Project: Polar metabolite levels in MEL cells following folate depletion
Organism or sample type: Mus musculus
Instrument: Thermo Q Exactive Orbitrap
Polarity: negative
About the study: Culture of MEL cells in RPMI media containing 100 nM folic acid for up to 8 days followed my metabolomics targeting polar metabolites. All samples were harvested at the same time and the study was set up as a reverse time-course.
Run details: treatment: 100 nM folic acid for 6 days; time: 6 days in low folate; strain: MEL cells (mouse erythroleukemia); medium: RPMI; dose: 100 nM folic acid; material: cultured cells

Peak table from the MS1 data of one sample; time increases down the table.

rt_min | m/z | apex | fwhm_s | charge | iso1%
14.30 | 190.036 | 6.1e4 | 34 | - | -
14.30 | 148.034 | 4.3e4 | 145 | - | -
14.30 | 127.999 | 3.9e4 | 25 | - | -
14.30 | 208.986 | 3.6e4 | 29 | - | -
14.30 | 173.180 | 3.5e4 | 18 | - | -
14.30 | 175.018 | 3.5e4 | 46 | - | -
14.30 | 309.173 | 3.3e4 | 43 | - | -
14.30 | 235.122 | 3.1e4 | 157 | - | -
14.30 | 160.062 | 3.1e4 | 88 | - | -
14.30 | 385.163 | 3.1e4 | 19 | - | -
14.30 | 578.945 | 2.9e4 | 18 | - | -
14.30 | 213.085 | 2.9e4 | 28 | - | -
14.30 | 211.098 | 2.8e4 | 136 | - | -
14.30 | 231.064 | 2.7e4 | 26 | - | -
14.30 | 413.163 | 2.4e4 | 20 | - | -
14.33 | 347.218 | 3.6e5 | 18 | 1 | 15
14.33 | 174.102 | 2.2e5 | 22 | 1 | 9
14.33 | 235.080 | 1.9e5 | 31 | - | -
14.33 | 229.063 | 1.4e5 | 25 | - | -
14.33 | 391.181 | 1.3e5 | 22 | 1 | 15
14.33 | 556.976 | 1.2e5 | 15 | 1 | 21
14.33 | 138.094 | 8.9e4 | 21 | - | -
14.33 | 251.095 | 6.4e4 | 20 | - | -
14.33 | 288.968 | 6.4e4 | 18 | 2 | 23
14.33 | 257.087 | 6.0e4 | 25 | - | -
14.33 | 565.295 | 5.7e4 | 16 | 1 | 23
14.33 | 271.082 | 5.6e4 | 20 | - | -
14.33 | 295.035 | 4.3e4 | 34 | - | -
14.33 | 531.337 | 4.3e4 | 13 | - | -
14.33 | 251.053 | 4.0e4 | 25 | - | -
14.33 | 373.068 | 3.7e4 | 28 | - | -
14.33 | 175.033 | 3.6e4 | 29 | - | -
14.33 | 695.445 | 3.4e4 | 15 | - | -
14.33 | 475.164 | 3.1e4 | 25 | - | -
14.33 | 154.063 | 3.0e4 | 23 | - | -
14.35 | 521.329 | 2.1e5 | 15 | 1 | 26
14.35 | 156.078 | 1.8e5 | 20 | 1 | 11
14.35 | 178.060 | 1.1e5 | 25 | - | -
14.35 | 205.095 | 7.4e4 | 23 | - | -
14.35 | 104.036 | 3.6e4 | 50 | - | -
14.35 | 485.028 | 3.5e4 | 22 | - | -
14.35 | 277.983 | 3.5e4 | 12 | - | -
14.35 | 236.101 | 2.7e4 | 18 | - | -
14.35 | 221.083 | 2.5e4 | 80 | - | -
14.38 | 96.970 | 4.3e5 | 15 | - | -
14.38 | 94.993 | 3.0e5 | 13 | - | -
14.38 | 505.979 | 1.0e5 | 13 | - | -
14.38 | 379.208 | 8.2e4 | 19 | - | -
14.38 | 385.174 | 3.8e4 | 18 | - | -
14.38 | 543.311 | 3.8e4 | 15 | - | -
14.38 | 335.028 | 3.3e4 | 38 | - | -
14.38 | 163.062 | 3.3e4 | 225 | - | -
14.38 | 174.963 | 3.1e4 | 38 | - | -
14.38 | 407.051 | 2.7e4 | 23 | - | -
14.38 | 233.925 | 2.7e4 | 53 | - | -
14.38 | 238.129 | 2.5e4 | 133 | - | -
14.40 | 182.110 | 6.9e4 | 19 | - | -
14.40 | 357.226 | 5.2e4 | 18 | - | -
14.40 | 173.117 | 2.8e4 | 25 | - | -
14.43 | 252.487 | 6.8e4 | 15 | - | -
14.43 | 221.155 | 3.3e4 | 131 | - | -
14.43 | 281.152 | 3.0e4 | 146 | - | -
14.43 | 279.471 | 2.9e4 | 18 | - | -
14.43 | 173.046 | 2.7e4 | 95 | - | -
14.43 | 173.167 | 2.5e4 | 13 | - | -
14.45 | 94.993 | 3.1e5 | 10 | - | -
14.45 | 96.978 | 1.7e5 | 49 | - | -
14.45 | 232.925 | 1.5e5 | 76 | - | -
14.47 | 101.025 | 3.3e5 | 45 | - | -
14.47 | 117.020 | 2.7e5 | 7 | - | -
14.47 | 537.980 | 6.0e4 | 19 | - | -
14.47 | 277.145 | 2.6e4 | 122 | - | -
14.50 | 164.036 | 2.8e4 | 293 | - | -
14.55 | 310.903 | 3.1e4 | 72 | - | -
14.57 | 117.020 | 2.6e5 | 6 | - | -
14.57 | 197.959 | 4.9e4 | 261 | - | -
14.62 | 347.027 | 7.2e4 | 21 | - | -
14.62 | 125.900 | 5.3e4 | 7 | - | -
14.62 | 237.951 | 2.6e4 | 89 | - | -
14.65 | 235.954 | 3.4e5 | 209 | - | -
14.65 | 121.030 | 1.6e5 | 149 | - | -
14.65 | 313.932 | 1.3e5 | 220 | - | -
14.65 | 208.935 | 7.8e4 | 107 | - | -
14.65 | 207.013 | 3.2e4 | 213 | - | -
14.67 | 505.991 | 3.8e4 | 89 | - | -
14.67 | 236.954 | 3.2e4 | 57 | - | -
14.72 | 116.929 | 2.5e5 | 24 | - | -
14.75 | 125.900 | 4.5e4 | 21 | - | -
14.90 | 272.884 | 2.2e5 | 193 | - | -
14.90 | 105.020 | 1.8e5 | 18 | - | -
14.90 | 298.915 | 7.6e4 | 196 | - | -
14.92 | 96.970 | 4.1e5 | 44 | - | -
14.92 | 125.900 | 4.4e4 | 26 | - | -
14.92 | 194.941 | 3.3e4 | 226 | - | -
14.95 | 116.929 | 4.6e5 | 16 | - | -
14.95 | 120.973 | 1.4e5 | 153 | - | -
14.95 | 192.912 | 4.5e4 | 74 | - | -
14.95 | 196.904 | 3.6e4 | 69 | - | -
14.95 | 238.890 | 2.4e4 | 37 | - | -
14.97 | 195.906 | 1.3e5 | 90 | - | -
